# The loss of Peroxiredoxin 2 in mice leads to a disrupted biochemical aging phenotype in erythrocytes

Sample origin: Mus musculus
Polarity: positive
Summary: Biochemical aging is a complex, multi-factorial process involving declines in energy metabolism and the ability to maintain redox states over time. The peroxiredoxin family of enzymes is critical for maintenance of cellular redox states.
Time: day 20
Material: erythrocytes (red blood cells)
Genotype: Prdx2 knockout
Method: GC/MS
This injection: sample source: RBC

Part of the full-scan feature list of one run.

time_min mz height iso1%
10.03 226.1 7.1e6 24
10.03 147.1 4.1e6 16
10.03 228.1 2.5e6 20
10.03 72.1 1.8e6 -
10.03 100.1 1.7e6 -
10.03 217.2 1.2e6 -
10.03 225.2 1.0e6 -
10.03 216.8 1.0e6 -
10.03 125.1 7.7e5 -
10.03 216.1 5.9e5 -
10.03 101.1 4.9e5 -
10.03 59.1 4.9e5 -
10.03 130.1 4.6e5 -
10.03 146.1 4.6e5 -
10.03 302.2 4.4e5 31
10.03 132.1 4.1e5 -
10.03 133.1 4.0e5 -
10.03 131.1 3.9e5 -
10.03 71.1 3.2e5 -
10.03 103.1 3.2e5 -
10.12 73.0 7.0e5 -
10.12 142.2 3.8e5 -
10.33 73.1 3.9e5 -
10.51 73.0 8.7e5 12
10.61 92.1 3.3e6 8
10.61 91.1 2.5e6 -
10.61 246.4 5.6e5 27
10.61 57.2 3.6e5 10
10.61 90.4 3.2e5 -
10.74 73.0 2.1e6 -
10.74 174.2 1.3e6 22
10.74 317.2 9.1e5 -
10.74 128.1 5.4e5 16
10.74 156.2 5.3e5 -
10.74 230.2 4.5e5 -
10.74 147.1 4.3e5 16
10.74 318.3 3.7e5 34
11.35 72.3 4.0e5 -
11.36 117.1 1.5e6 11
11.36 313.3 1.4e6 25
